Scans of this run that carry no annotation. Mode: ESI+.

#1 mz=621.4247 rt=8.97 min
(168.938, 20) (170.932, 20) (222.942, 17) (240.957, 93) (241.961, 34) (242.956, 100) (243.957, 15) (311.291, 17) (409.146, 51) (410.137, 23) (411.139, 61) (454.205, 15) (577.333, 38) (578.337, 31) (579.326, 55) (580.328, 16) (597.409, 16) (621.421, 73)

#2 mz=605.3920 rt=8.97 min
(131.082, 9) (155.063, 9) (179.063, 9) (213.143, 15) (300.085, 9) (353.151, 8) (369.203, 11) (406.216, 9) (500.324, 9) (517.376, 9) (525.324, 11) (537.394, 100) (537.611, 10) (538.397, 31) (539.382, 11) (603.393, 33) (603.561, 9) (605.391, 9)

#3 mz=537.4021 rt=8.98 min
(136.107, 28) (162.839, 27) (290.251, 24) (367.142, 25) (368.955, 24) (369.205, 100) (370.216, 46) (376.359, 25) (377.743, 26) (433.881, 27) (442.933, 26) (465.077, 24) (493.323, 27) (498.146, 34) (518.613, 26) (518.898, 26) (521.827, 27) (535.421, 31)

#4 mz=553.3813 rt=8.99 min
(117.094, 40) (132.064, 32) (158.926, 42) (206.058, 39) (217.198, 30) (276.181, 46) (288.264, 36) (299.362, 40) (313.177, 36) (314.152, 40) (389.264, 31) (439.100, 31) (465.287, 28) (465.824, 28) (513.400, 31) (550.635, 84) (551.367, 100) (551.609, 35)

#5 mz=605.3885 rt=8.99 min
(197.872, 9) (215.135, 11) (325.789, 9) (369.204, 7) (371.237, 9) (411.306, 7) (417.359, 8) (439.200, 10) (471.382, 9) (494.324, 11) (537.397, 100) (538.390, 47) (539.379, 24) (561.421, 8) (562.354, 10) (563.412, 8) (602.459, 16) (603.398, 16)

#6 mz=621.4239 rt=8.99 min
(168.934, 33) (170.931, 29) (180.933, 15) (188.944, 21) (240.958, 83) (242.957, 100) (243.958, 21) (409.145, 25) (410.147, 19) (411.137, 35) (454.196, 17) (537.394, 19) (577.329, 49) (578.342, 21) (579.332, 35) (619.407, 16) (619.418, 18) (621.415, 47)

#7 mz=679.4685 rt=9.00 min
(148.107, 29) (239.093, 31) (343.066, 37) (401.153, 33) (416.697, 31) (439.212, 29) (462.308, 31) (495.254, 75) (496.266, 48) (538.388, 36) (552.343, 33) (589.347, 33) (589.439, 34) (605.405, 29) (607.382, 29) (676.952, 29) (677.440, 100) (677.483, 61)

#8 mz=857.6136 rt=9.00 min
(161.026, 42) (177.113, 27) (243.147, 26) (283.151, 27) (296.185, 28) (340.362, 49) (384.753, 29) (641.430, 30) (755.498, 100) (756.498, 69) (757.512, 30) (811.515, 30) (832.600, 27) (844.045, 31) (853.576, 33) (854.591, 27) (855.604, 27) (857.609, 45)

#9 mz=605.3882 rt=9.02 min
(94.062, 8) (205.182, 7) (239.182, 8) (310.318, 7) (323.305, 7) (512.283, 8) (517.413, 7) (537.391, 100) (538.397, 32) (539.389, 20) (540.410, 11) (555.494, 8) (560.360, 7) (601.186, 8) (603.365, 7) (603.406, 9) (603.439, 7) (603.521, 16)

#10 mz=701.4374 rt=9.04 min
(162.104, 27) (171.118, 26) (175.127, 27) (186.226, 26) (213.120, 25) (232.106, 25) (367.367, 25) (433.323, 36) (539.405, 25) (552.393, 25) (574.378, 27) (617.375, 25) (645.367, 100) (646.401, 72) (697.794, 26) (699.397, 29) (699.481, 26) (701.428, 87)

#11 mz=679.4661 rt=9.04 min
(119.103, 20) (139.072, 22) (166.120, 17) (167.073, 17) (223.979, 22) (259.769, 17) (325.194, 28) (439.218, 18) (495.271, 27) (537.392, 22) (574.894, 23) (577.330, 17) (597.469, 23) (606.361, 18) (628.407, 17) (661.783, 23) (677.443, 37) (679.457, 100)

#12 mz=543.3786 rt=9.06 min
(148.944, 23) (162.940, 37) (171.019, 24) (178.930, 23) (180.938, 21) (180.957, 28) (181.951, 21) (188.993, 27) (221.992, 23) (234.961, 23) (245.014, 28) (261.038, 22) (329.095, 49) (497.437, 24) (538.376, 22) (540.398, 100) (541.398, 57) (541.454, 24)

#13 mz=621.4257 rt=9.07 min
(168.938, 32) (170.930, 18) (220.988, 21) (222.947, 21) (240.958, 71) (241.962, 30) (242.956, 100) (243.959, 17) (409.146, 22) (410.150, 17) (411.141, 35) (537.396, 16) (577.330, 38) (578.340, 42) (579.330, 53) (580.327, 16) (619.380, 19) (621.417, 58)

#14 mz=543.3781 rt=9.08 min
(116.052, 25) (124.963, 22) (130.999, 23) (137.135, 27) (144.937, 25) (164.934, 22) (172.120, 38) (173.118, 22) (204.994, 22) (220.979, 23) (223.102, 25) (224.975, 25) (234.954, 50) (261.040, 23) (289.293, 25) (329.104, 100) (540.388, 66) (541.402, 25)

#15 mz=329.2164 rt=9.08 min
(94.906, 39) (116.915, 48) (134.940, 63) (134.962, 46) (136.937, 46) (146.954, 41) (158.977, 52) (162.936, 100) (165.946, 47) (171.027, 42) (172.982, 42) (180.946, 58) (182.940, 55) (192.990, 40) (218.993, 48) (240.263, 58) (245.011, 70) (317.112, 45)

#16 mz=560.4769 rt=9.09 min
(97.105, 76) (212.021, 78) (218.138, 89) (223.834, 63) (240.166, 67) (251.035, 74) (277.779, 72) (296.234, 78) (364.231, 87) (389.249, 76) (430.259, 63) (460.369, 91) (473.239, 70) (487.326, 89) (542.957, 78) (545.460, 100) (557.815, 83) (558.436, 69)

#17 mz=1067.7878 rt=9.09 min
(117.096, 12) (158.967, 12) (216.920, 11) (220.961, 11) (229.208, 11) (313.222, 11) (447.188, 10) (481.104, 11) (512.689, 10) (537.391, 34) (538.401, 21) (551.409, 27) (552.410, 12) (553.370, 100) (554.379, 44) (555.367, 30) (556.392, 11) (756.466, 10)

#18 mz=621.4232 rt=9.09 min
(162.929, 16) (168.939, 45) (178.949, 16) (188.947, 27) (206.979, 18) (222.990, 24) (240.960, 100) (242.955, 94) (244.952, 19) (266.878, 17) (409.145, 90) (410.147, 45) (411.149, 39) (537.406, 30) (577.335, 20) (578.337, 22) (579.328, 56) (581.329, 27)

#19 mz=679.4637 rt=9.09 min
(148.110, 28) (164.125, 29) (165.098, 25) (166.092, 24) (399.142, 26) (511.275, 24) (537.346, 26) (537.390, 36) (538.410, 24) (551.303, 28) (552.357, 29) (553.330, 34) (589.339, 30) (607.401, 24) (646.569, 29) (677.439, 37) (677.483, 36) (679.463, 100)

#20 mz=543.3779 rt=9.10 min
(136.940, 47) (146.945, 47) (162.936, 76) (182.941, 40) (202.998, 45) (214.890, 43) (216.983, 61) (218.982, 52) (219.003, 63) (220.982, 44) (232.994, 39) (252.722, 40) (271.033, 40) (329.103, 76) (334.113, 42) (403.138, 61) (540.393, 100) (541.404, 80)

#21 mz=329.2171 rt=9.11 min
(78.920, 23) (116.932, 40) (134.939, 49) (136.944, 24) (144.938, 36) (162.936, 42) (163.936, 24) (164.929, 40) (167.016, 24) (177.021, 23) (179.002, 24) (180.946, 100) (182.940, 38) (184.992, 26) (190.963, 24) (230.993, 36) (240.271, 50) (279.147, 23)

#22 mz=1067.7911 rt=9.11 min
(266.000, 9) (313.180, 13) (330.231, 8) (465.276, 9) (527.756, 9) (534.264, 8) (537.394, 25) (538.397, 19) (538.699, 11) (539.384, 8) (540.395, 11) (551.408, 20) (552.406, 14) (553.297, 9) (553.366, 100) (554.365, 31) (555.361, 12) (557.365, 9)

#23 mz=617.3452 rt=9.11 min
(168.936, 18) (180.949, 15) (186.949, 15) (216.984, 11) (218.974, 10) (220.978, 11) (240.958, 100) (241.962, 16) (242.956, 22) (253.178, 10) (329.103, 12) (331.113, 16) (409.144, 28) (410.149, 14) (411.143, 19) (577.335, 48) (578.327, 22) (579.331, 33)

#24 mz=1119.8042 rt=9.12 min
(240.236, 5) (338.229, 5) (339.086, 4) (343.653, 4) (369.199, 5) (384.946, 5) (481.728, 5) (529.747, 5) (536.428, 6) (537.391, 100) (537.491, 5) (538.391, 45) (539.272, 5) (539.388, 19) (544.377, 5) (601.417, 5) (609.304, 6) (640.570, 5)

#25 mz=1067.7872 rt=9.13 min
(121.097, 10) (143.011, 16) (144.009, 9) (161.029, 11) (216.922, 17) (313.175, 26) (314.178, 10) (315.182, 15) (388.189, 10) (403.126, 9) (537.395, 17) (538.388, 17) (551.204, 9) (551.414, 21) (552.411, 11) (553.369, 100) (554.364, 54) (555.380, 19)

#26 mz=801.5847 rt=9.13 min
(180.947, 45) (277.053, 23) (329.113, 30) (331.124, 28) (375.184, 37) (403.149, 30) (405.135, 24) (460.271, 22) (510.150, 22) (537.397, 39) (543.370, 100) (543.871, 43) (544.375, 41) (544.868, 38) (678.345, 25) (749.357, 61) (750.366, 36) (751.363, 48)

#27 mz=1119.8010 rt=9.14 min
(245.020, 6) (259.166, 8) (282.773, 6) (329.100, 8) (343.797, 6) (356.745, 6) (359.238, 7) (462.716, 6) (495.056, 7) (537.314, 9) (537.394, 100) (537.493, 8) (538.398, 20) (538.451, 13) (539.389, 13) (540.391, 9) (607.308, 10) (609.310, 9)

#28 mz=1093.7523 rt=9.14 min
(143.015, 7) (226.195, 7) (240.957, 42) (242.842, 7) (242.955, 26) (342.816, 8) (409.147, 52) (410.155, 13) (411.142, 29) (412.145, 8) (559.371, 7) (575.753, 9) (577.330, 100) (577.393, 8) (578.333, 77) (579.331, 96) (580.340, 31) (581.331, 12)

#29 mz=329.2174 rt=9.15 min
(116.930, 32) (134.941, 50) (136.934, 32) (158.972, 34) (160.973, 31) (162.935, 100) (164.930, 75) (180.945, 57) (181.052, 35) (182.942, 76) (194.923, 45) (199.042, 33) (216.987, 34) (218.978, 36) (220.976, 29) (230.995, 40) (234.951, 29) (240.269, 28)

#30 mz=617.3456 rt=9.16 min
(168.936, 31) (182.937, 19) (186.945, 21) (196.958, 16) (202.966, 17) (208.980, 17) (218.996, 16) (220.989, 16) (240.958, 100) (242.957, 29) (245.007, 22) (247.019, 17) (329.106, 41) (331.115, 22) (332.106, 16) (409.144, 28) (577.332, 52) (579.333, 27)

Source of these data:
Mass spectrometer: maXis
Dose: 10 µM
Extract: methanol
Run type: standard
Title: NIH Pharmacologically Active Library
